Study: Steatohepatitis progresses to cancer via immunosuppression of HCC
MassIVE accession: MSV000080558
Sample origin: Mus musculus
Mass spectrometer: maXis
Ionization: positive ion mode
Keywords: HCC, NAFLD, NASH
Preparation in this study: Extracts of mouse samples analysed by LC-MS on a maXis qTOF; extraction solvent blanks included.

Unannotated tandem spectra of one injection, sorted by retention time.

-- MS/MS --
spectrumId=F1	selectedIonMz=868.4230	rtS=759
m/z,Rel. Int.
183.102,5.3
184.891,6.2
213.121,7.3
244.147,5.0
423.086,5.3
484.272,4.8
496.350,6.9
501.372,14.0
503.337,6.0
536.779,7.4
544.219,4.8
561.397,10.5
562.397,6.9
563.404,5.0
606.323,5.1
622.405,9.9
623.382,9.4
623.427,12.2
624.385,6.0
625.384,7.4
648.387,7.4
668.379,14.5
684.403,10.1
746.378,5.1
781.490,6.7
806.433,8.0
807.425,11.2
808.419,5.1
824.435,11.7
825.457,7.8
850.420,5.9
851.836,6.0
865.592,14.0
866.429,5.0
866.595,6.0
868.430,100.0

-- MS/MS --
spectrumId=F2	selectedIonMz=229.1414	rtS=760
m/z,Rel. Int.
128.962,6.6
184.893,19.5
213.112,7.7
216.972,10.3
225.742,9.2
229.145,100.0

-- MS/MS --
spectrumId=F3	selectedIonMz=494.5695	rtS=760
m/z,Rel. Int.
133.978,3.3
187.038,5.2
220.011,2.3
234.145,3.4
242.248,4.2
242.834,3.0
270.325,4.4
275.796,3.0
283.265,2.6
284.813,2.5
334.364,2.9
336.783,3.3
343.114,2.7
355.185,5.3
377.277,4.0
385.207,3.7
409.154,3.0
416.362,3.5
429.327,3.7
430.337,2.5
433.287,2.9
453.332,10.9
453.795,2.7
457.813,2.2
458.193,3.0
469.808,3.1
475.464,3.7
491.501,2.3
492.440,3.3
492.558,1.8
494.566,100.0

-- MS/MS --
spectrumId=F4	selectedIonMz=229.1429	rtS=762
m/z,Rel. Int.
90.977,7.8
121.976,10.2
124.088,8.6
148.084,9.4
163.958,9.0
173.070,8.6
181.981,6.9
184.172,11.8
184.890,4.5
189.108,22.9
189.131,10.6
229.143,100.0

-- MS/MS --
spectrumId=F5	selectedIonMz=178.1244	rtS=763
m/z,Rel. Int.
91.050,11.0
119.051,16.0
136.094,11.0
137.088,5.2
138.115,8.6
150.103,8.3
161.066,3.7
178.126,100.0

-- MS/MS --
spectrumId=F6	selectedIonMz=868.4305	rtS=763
m/z,Rel. Int.
158.968,4.9
206.135,4.0
227.187,4.3
255.192,3.7
433.308,3.6
488.995,6.0
501.373,7.0
502.373,7.2
503.361,4.6
533.250,5.7
537.250,5.1
561.403,9.1
562.402,6.1
563.374,5.2
593.277,6.1
594.306,4.8
598.342,5.5
605.381,8.1
624.379,10.2
625.423,6.0
668.384,6.4
697.472,4.9
728.708,4.2
745.389,4.9
745.440,4.9
757.119,3.9
759.513,4.2
806.440,7.5
808.453,4.5
824.438,7.5
864.588,5.2
865.464,4.5
865.597,5.4
866.074,4.6
866.597,12.9
868.429,100.0

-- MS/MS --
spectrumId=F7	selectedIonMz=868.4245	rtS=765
m/z,Rel. Int.
123.116,5.8
221.936,7.2
251.135,6.7
270.980,5.8
327.228,7.8
337.116,6.9
342.161,6.0
346.120,6.5
376.250,6.0
385.158,6.5
465.234,7.6
501.357,11.2
504.351,5.8
546.357,6.5
561.393,19.9
562.373,7.2
562.395,7.2
622.410,16.3
624.378,7.4
666.393,6.7
667.414,6.7
684.411,20.1
729.383,9.6
781.337,7.2
782.716,7.4
806.426,21.7
807.408,6.5
808.466,10.3
824.439,10.5
825.444,9.6
829.801,10.3
850.426,12.8
864.584,6.3
865.586,11.9
866.592,6.7
868.422,100.0

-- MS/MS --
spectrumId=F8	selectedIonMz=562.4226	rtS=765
m/z,Rel. Int.
147.044,5.6
169.021,7.7
179.175,5.3
203.125,5.6
264.275,13.3
269.079,5.3
279.124,8.5
280.132,5.8
281.103,6.3
293.099,6.3
294.104,8.9
295.113,8.7
308.128,35.3
311.117,6.3
311.249,8.2
322.144,11.8
350.178,12.8
365.183,7.2
378.208,10.6
392.229,7.2
406.232,10.1
420.269,8.5
434.264,12.8
490.328,7.5
506.558,5.8
547.336,5.6
548.408,9.4
559.120,14.0
559.405,13.5
559.502,24.6
559.883,10.6
560.146,10.6
560.337,7.0
560.392,9.2
560.511,19.3
562.430,100.0

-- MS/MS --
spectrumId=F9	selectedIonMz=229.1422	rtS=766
m/z,Rel. Int.
162.049,4.4
169.088,7.8
173.110,9.6
181.976,7.8
184.896,7.5
201.043,8.2
202.149,7.5
208.912,8.2
229.142,100.0

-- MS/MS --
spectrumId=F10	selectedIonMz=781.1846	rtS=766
m/z,Rel. Int.
146.979,2.8
175.145,3.0
184.075,21.4
225.042,6.5
227.041,2.4
245.916,3.1
297.075,3.4
303.024,2.7
337.282,4.2
355.059,4.2
357.077,8.3
359.028,4.7
361.024,3.8
371.100,7.8
372.069,2.4
372.099,8.1
373.098,5.2
448.120,3.4
462.262,2.6
510.544,3.7
520.137,2.4
525.513,2.7
611.742,2.4
612.911,2.8
680.934,2.8
683.270,3.9
693.992,3.2
721.464,2.4
762.600,2.8
776.195,3.0
777.547,9.4
778.568,2.6
779.019,4.7
779.596,2.6
779.678,2.8
781.190,100.0

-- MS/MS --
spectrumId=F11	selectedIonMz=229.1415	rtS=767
m/z,Rel. Int.
142.989,3.4
144.985,5.1
150.065,10.1
163.940,5.4
163.967,7.3
184.895,5.4
185.887,6.2
200.977,3.4
227.124,8.5
229.140,100.0

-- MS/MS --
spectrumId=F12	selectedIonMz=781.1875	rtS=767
m/z,Rel. Int.
146.982,2.1
184.073,8.7
223.066,1.5
225.047,1.8
285.005,1.9
286.010,2.9
288.005,1.5
297.086,1.9
299.066,5.2
300.050,1.5
301.061,1.4
316.106,1.6
343.007,1.3
356.080,2.6
359.027,1.9
360.028,2.4
371.108,3.4
372.095,3.3
373.099,4.8
407.916,1.4
431.077,2.8
438.507,1.3
446.117,1.4
447.120,3.7
484.554,1.4
503.262,1.4
524.503,1.7
768.385,1.4
777.559,1.6
778.227,2.1
778.588,1.6
779.227,2.3
779.329,1.3
781.186,100.0

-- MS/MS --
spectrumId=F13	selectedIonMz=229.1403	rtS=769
m/z,Rel. Int.
90.977,11.5
119.975,14.8
148.085,7.0
163.000,10.0
163.960,7.0
181.975,11.1
184.888,8.1
202.897,9.3
229.141,100.0

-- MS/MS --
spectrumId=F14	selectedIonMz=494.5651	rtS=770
m/z,Rel. Int.
89.059,3.4
132.097,4.1
136.047,3.0
162.907,3.4
176.110,2.5
182.153,2.9
185.980,3.9
187.039,28.9
188.042,3.0
190.884,2.7
201.116,5.7
203.107,5.7
205.051,3.4
207.965,3.2
235.249,3.4
240.135,3.4
240.889,3.8
242.285,4.1
243.292,2.9
251.134,3.8
316.784,3.4
316.833,3.4
326.159,4.5
383.897,4.8
429.345,2.7
433.330,3.6
448.799,4.7
453.335,46.8
454.227,4.1
454.341,16.0
455.346,4.1
471.343,4.3
491.256,5.0
491.359,3.2
491.756,3.8
494.568,100.0

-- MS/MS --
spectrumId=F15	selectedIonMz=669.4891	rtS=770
m/z,Rel. Int.
104.987,3.7
123.113,3.5
157.101,3.4
164.923,3.8
189.788,3.7
192.111,4.1
199.091,2.9
257.149,3.8
295.244,4.1
308.210,4.0
313.204,3.2
341.018,2.7
341.946,5.8
411.262,3.8
415.256,2.9
433.286,3.1
524.476,8.4
525.477,22.1
533.818,4.3
545.373,3.5
557.351,4.0
576.561,2.9
599.496,4.7
600.380,3.5
609.280,4.0
631.982,3.7
632.437,3.1
641.934,4.7
646.387,3.8
664.252,5.6
665.494,10.2
666.194,7.3
666.495,16.8
667.210,5.0
667.492,14.7
669.492,100.0

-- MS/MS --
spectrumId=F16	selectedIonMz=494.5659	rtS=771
m/z,Rel. Int.
90.978,3.0
127.015,2.5
178.170,3.2
184.882,3.9
187.036,16.5
188.026,2.9
205.038,3.0
211.021,2.3
216.143,2.3
229.805,2.7
239.092,3.9
249.114,4.0
251.260,1.9
285.797,2.4
299.242,3.5
300.780,3.8
320.866,3.4
353.167,1.8
354.804,2.4
402.354,2.1
412.102,4.5
433.141,2.3
444.757,2.2
452.277,1.8
453.332,37.5
454.329,8.6
455.329,2.2
457.003,2.4
459.849,2.3
465.779,2.7
468.354,2.5
473.237,4.1
490.440,2.2
492.334,3.9
492.561,4.4
494.566,100.0

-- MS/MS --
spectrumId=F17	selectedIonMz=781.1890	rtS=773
m/z,Rel. Int.
125.000,5.5
146.983,5.7
165.092,8.6
182.903,5.0
184.074,64.1
222.158,5.7
226.049,5.3
227.181,5.0
253.921,5.9
263.035,5.5
285.016,6.7
293.215,6.3
302.061,5.5
312.298,5.7
350.760,7.4
353.806,5.0
362.036,5.5
379.258,5.3
439.296,6.1
446.130,6.1
454.137,5.3
470.262,5.7
493.098,7.1
591.302,5.9
622.614,5.3
635.380,5.3
674.946,6.1
721.463,7.6
743.193,6.7
743.390,6.1
777.598,9.2
779.519,17.0
779.611,10.1
781.186,100.0

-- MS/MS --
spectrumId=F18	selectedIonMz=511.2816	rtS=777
m/z,Rel. Int.
132.882,9.4
142.940,100.0
143.939,9.4
144.931,10.6
160.953,11.0
193.126,9.4
226.998,6.3
322.830,7.5
323.176,8.3
344.770,6.7
368.957,9.4
372.163,5.9
378.335,7.9
394.875,5.9
396.836,10.2
411.355,7.5
443.148,6.7
469.364,5.9
471.821,8.7
485.678,5.5
489.811,7.1
495.449,7.9
508.394,8.3
508.458,9.4
508.592,49.2
509.481,10.2
509.578,13.8
511.279,35.0

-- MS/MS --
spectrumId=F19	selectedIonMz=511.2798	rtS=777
m/z,Rel. Int.
142.938,100.0
144.934,8.2
160.945,5.0
162.908,4.7
211.111,6.6
227.054,6.8
236.241,8.7
253.098,4.5
262.905,8.4
270.273,7.9
283.234,6.6
290.778,5.5
291.198,5.3
298.302,3.9
308.888,4.5
332.326,4.5
341.981,5.3
342.753,5.5
394.833,4.2
413.262,5.0
414.773,5.0
417.904,4.2
447.344,4.7
462.902,5.0
473.699,4.5
486.960,4.7
492.454,5.0
508.479,7.6
508.529,7.9
508.576,7.4
508.853,5.3
509.194,5.0
509.450,3.9
509.536,4.2
509.588,5.0
511.282,18.2

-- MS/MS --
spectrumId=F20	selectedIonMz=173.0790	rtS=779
m/z,Rel. Int.
130.062,12.2
149.958,4.6
173.080,100.0

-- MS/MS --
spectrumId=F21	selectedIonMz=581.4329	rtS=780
m/z,Rel. Int.
142.939,3.9
163.140,2.6
164.919,19.3
165.915,2.5
236.127,1.9
263.232,1.9
275.711,3.2
281.245,2.0
296.261,2.3
300.305,1.9
323.242,2.1
342.202,2.6
345.233,2.8
345.896,2.1
380.813,1.9
478.895,2.3
481.910,2.1
485.391,2.0
486.405,2.2
497.308,4.0
505.336,1.8
506.335,1.7
511.258,2.3
516.852,1.9
538.296,2.0
538.719,2.2
556.271,1.7
561.825,2.7
578.260,2.5
578.437,3.8
578.506,8.9
578.546,3.9
578.634,1.8
579.410,3.6
579.527,7.0
581.439,100.0

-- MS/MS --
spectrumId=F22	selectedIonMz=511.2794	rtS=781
m/z,Rel. Int.
80.947,4.7
97.102,9.6
99.080,4.9
107.130,14.0
142.939,100.0
175.036,6.2
184.887,3.1
209.149,7.8
239.260,5.9
258.285,7.8
264.274,13.2
265.275,7.0
285.826,9.0
341.303,5.4
341.910,3.9
377.871,7.8
411.336,3.6
419.155,4.9
420.885,3.4
426.807,4.7
439.280,5.7
464.156,4.9
469.358,5.4
474.458,4.1
489.815,3.6
492.407,4.4
492.473,8.8
492.871,5.4
493.192,5.9
498.834,6.5
508.322,2.8
508.588,20.4
509.587,13.4

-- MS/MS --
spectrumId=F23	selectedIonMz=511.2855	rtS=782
m/z,Rel. Int.
142.938,100.0
147.003,7.1
160.949,9.3
162.960,6.5
209.215,8.7
225.964,5.6
236.234,5.3
242.275,3.4
245.225,5.6
267.828,5.0
298.007,5.3
325.813,5.9
337.274,7.1
343.113,5.3
343.864,8.7
344.097,6.5
439.038,10.6
442.809,6.8
444.353,5.3
491.299,5.0
492.470,5.0
493.489,10.6
508.401,6.2
508.579,22.7
509.259,4.7
509.580,18.3

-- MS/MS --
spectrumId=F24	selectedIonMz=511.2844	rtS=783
m/z,Rel. Int.
101.066,8.2
142.938,100.0
143.939,7.9
160.951,6.8
162.946,8.6
244.794,8.2
245.082,11.3
281.044,7.9
284.024,7.2
284.765,7.9
295.896,6.2
300.160,8.6
369.272,5.8
369.339,4.1
447.283,8.9
461.768,7.5
463.806,5.5
490.527,4.5
492.442,8.9
492.485,13.0
508.246,8.2
508.584,39.0
509.389,10.3
509.581,25.0
511.280,43.5

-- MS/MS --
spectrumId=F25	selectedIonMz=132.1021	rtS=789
m/z,Rel. Int.
86.097,68.4
90.975,10.3
92.862,5.5
111.021,9.9
132.100,100.0

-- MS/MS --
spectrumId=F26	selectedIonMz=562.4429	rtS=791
m/z,Rel. Int.
105.069,2.6
121.068,3.9
165.087,3.0
199.151,3.3
202.119,2.2
205.083,2.1
217.803,2.4
262.255,5.6
264.263,2.2
265.120,2.1
278.284,2.9
282.279,2.3
284.131,3.9
326.877,3.0
334.240,2.1
334.290,2.6
338.238,2.8
339.225,2.8
352.806,3.0
377.203,3.1
506.424,2.7
515.330,3.0
520.377,2.6
522.371,2.7
542.450,2.6
544.519,4.1
548.411,22.6
549.411,8.9
559.124,6.4
559.374,9.1
559.518,28.2
559.914,4.4
560.119,2.9
560.359,2.4
560.532,13.5
562.442,100.0

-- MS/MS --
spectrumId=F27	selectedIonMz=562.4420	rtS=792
m/z,Rel. Int.
96.944,5.9
172.001,8.3
189.110,5.9
202.121,7.0
203.119,5.0
210.058,6.3
230.871,5.0
263.246,5.0
267.198,6.3
268.133,6.1
270.105,6.1
282.276,7.2
299.102,5.5
308.128,7.0
371.174,5.5
388.766,6.3
425.428,5.7
468.424,7.4
476.351,6.8
501.464,6.5
502.505,6.1
518.383,5.2
541.523,5.7
541.566,8.3
548.328,5.2
548.407,23.6
549.409,12.2
559.122,5.5
559.386,24.7
559.514,26.2
560.133,6.8
560.383,10.5
560.417,6.3
560.465,6.3
560.524,15.7
562.442,100.0

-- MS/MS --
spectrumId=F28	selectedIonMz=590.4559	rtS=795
m/z,Rel. Int.
86.060,5.8
142.939,12.5
165.087,6.2
177.055,5.5
188.108,10.8
202.123,31.4
205.191,5.0
216.139,11.7
269.095,8.9
279.136,5.3
289.228,6.7
308.133,5.3
310.295,6.2
311.140,5.8
323.224,5.3
334.224,7.9
338.161,6.7
355.297,5.5
428.329,8.9
511.275,8.6
512.307,4.8
525.474,8.2
531.419,6.2
573.450,5.5
574.429,29.2
574.492,6.7
575.437,15.1
586.959,7.0
587.432,7.9
587.494,26.6
587.547,44.8
587.628,5.0
588.423,5.5
588.550,48.0
588.688,5.0
590.458,100.0

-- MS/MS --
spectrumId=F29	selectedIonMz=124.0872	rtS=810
m/z,Rel. Int.
83.060,1.9
124.087,100.0

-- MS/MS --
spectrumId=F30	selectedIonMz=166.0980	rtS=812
m/z,Rel. Int.
83.058,11.2
123.064,8.2
124.088,100.0
125.083,10.9
166.100,76.0

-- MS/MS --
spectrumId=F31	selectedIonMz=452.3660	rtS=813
m/z,Rel. Int.
132.987,11.1
159.094,15.0
171.098,15.5
178.999,6.8
187.039,25.1
190.903,12.1
209.984,6.8
226.045,10.1
253.073,14.0
256.267,8.2
279.118,5.8
308.979,9.2
347.260,12.1
422.195,11.1
433.193,5.8
442.252,10.1
449.345,6.8
452.365,100.0

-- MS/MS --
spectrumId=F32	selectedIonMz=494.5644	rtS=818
m/z,Rel. Int.
84.083,6.2
97.100,5.0
146.909,5.6
158.964,4.0
178.922,3.8
180.923,6.2
183.800,6.0
190.895,3.6
242.283,8.2
252.869,4.0
299.983,4.8
304.848,5.2
318.790,5.0
324.922,2.6
326.879,11.4
328.862,3.4
336.798,5.6
348.933,6.0
358.944,4.4
447.711,4.4
448.704,2.6
450.993,5.6
452.357,19.8
459.457,4.8
465.779,3.0
475.458,2.6
492.329,3.2
492.548,4.8
494.566,100.0

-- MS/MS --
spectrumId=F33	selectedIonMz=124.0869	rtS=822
m/z,Rel. Int.
84.055,3.1
124.087,100.0

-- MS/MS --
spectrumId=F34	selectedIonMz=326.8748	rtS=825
m/z,Rel. Int.
90.976,100.0
157.983,9.7
158.962,72.0
171.998,11.3
179.069,7.0
194.024,8.9
228.901,6.2
230.146,9.3
230.867,6.6
231.066,6.6
233.901,8.2
238.878,5.4
243.885,17.9
245.879,6.2
261.895,51.8
264.751,8.9
265.890,11.7
270.115,8.9
279.898,25.7
280.903,8.9
282.298,9.7
284.910,12.5
290.245,10.1
303.123,5.8
325.165,9.3
325.192,4.7
325.271,7.4

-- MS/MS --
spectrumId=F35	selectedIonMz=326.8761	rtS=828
m/z,Rel. Int.
90.976,100.0
120.964,3.9
158.963,30.2
161.020,16.0
190.019,8.9
190.897,7.1
202.044,6.8
203.895,7.8
210.890,9.3
220.866,9.6
222.863,9.3
227.858,5.7
228.899,6.0
243.887,23.5
245.877,13.2
259.889,6.0
261.891,25.3
262.890,5.7
263.884,15.3
264.879,9.6
268.266,6.4
269.254,20.3
279.893,16.0
284.901,13.9
289.162,6.4
303.905,6.4
310.183,6.0
325.148,6.4
325.232,5.0
325.287,7.8

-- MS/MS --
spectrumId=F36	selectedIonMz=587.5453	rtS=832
m/z,Rel. Int.
102.125,6.0
175.132,2.8
184.886,6.4
202.109,3.6
226.956,2.7
231.209,3.9
233.077,2.3
254.246,3.3
314.019,3.1
334.243,3.6
348.196,2.1
349.255,2.1
371.334,4.3
381.083,3.3
429.366,3.1
457.299,3.7
460.900,2.5
529.280,2.1
529.337,3.7
548.408,2.7
549.399,4.0
566.662,2.9
572.193,2.1
572.429,2.9
573.777,2.3
574.414,3.1
575.295,2.9
576.442,34.6
577.423,3.2
577.470,2.5
583.607,3.2
584.544,2.7
584.583,3.6
585.478,6.8
585.555,2.5
587.549,100.0

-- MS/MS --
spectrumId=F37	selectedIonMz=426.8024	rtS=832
m/z,Rel. Int.
90.972,11.4
139.074,4.7
163.110,8.7
165.094,10.2
175.030,13.8
175.110,12.6
178.098,13.0
190.900,15.7
200.204,11.8
201.202,15.7
203.102,11.0
219.100,12.6
226.955,6.3
242.842,7.9
258.890,8.7
299.007,8.7
360.976,8.7
398.206,12.2
424.449,100.0
425.211,11.0
425.285,28.3

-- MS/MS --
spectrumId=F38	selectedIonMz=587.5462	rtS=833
m/z,Rel. Int.
80.948,2.0
111.113,3.7
132.994,3.5
177.102,2.9
188.101,3.1
202.121,3.3
226.879,2.1
238.731,2.3
239.111,4.5
250.093,2.7
252.877,1.9
253.110,2.8
266.071,2.3
268.253,2.1
279.129,3.2
294.257,2.0
326.286,3.5
334.233,2.4
355.903,4.0
362.904,3.5
416.778,2.2
449.108,2.5
462.932,2.5
470.342,2.1
495.471,2.4
548.402,4.1
548.533,2.5
572.424,2.4
574.417,2.3
575.667,3.1
576.433,25.2
584.555,2.4
585.338,2.7
585.458,6.5
585.547,2.8
587.546,100.0

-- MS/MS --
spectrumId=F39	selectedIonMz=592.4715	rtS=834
m/z,Rel. Int.
96.079,2.0
142.939,4.1
145.099,1.9
164.921,6.9
165.066,3.4
172.073,2.5
173.084,2.0
174.092,8.0
175.097,2.6
187.060,3.0
188.112,2.9
189.110,1.9
199.066,1.8
202.125,13.0
203.124,2.4
217.141,2.8
253.065,2.8
256.006,2.6
258.115,2.3
310.142,2.3
335.242,1.9
349.251,2.6
387.170,2.0
529.383,2.5
548.406,5.6
549.420,2.4
576.440,34.3
577.386,3.2
577.447,9.3
578.449,5.1
589.403,2.6
589.455,7.0
589.547,6.7
590.414,3.2
590.475,53.8
592.470,100.0

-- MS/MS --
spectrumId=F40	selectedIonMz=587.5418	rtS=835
m/z,Rel. Int.
158.116,3.3
162.997,8.2
169.159,2.8
187.106,2.8
198.060,3.1
201.149,2.6
202.115,3.0
217.153,4.2
229.196,3.0
241.201,3.1
242.117,2.6
276.233,3.3
308.120,3.2
320.876,4.4
338.182,2.7
341.299,3.2
355.305,2.4
396.850,2.7
419.008,2.8
422.872,3.9
434.280,4.5
442.830,4.1
443.171,3.1
490.328,2.7
524.283,2.7
532.419,4.9
536.406,2.6
548.406,8.6
550.416,3.0
554.030,3.5
570.502,2.6
576.437,32.6
577.436,15.0
584.554,2.6
585.456,6.6
587.549,100.0
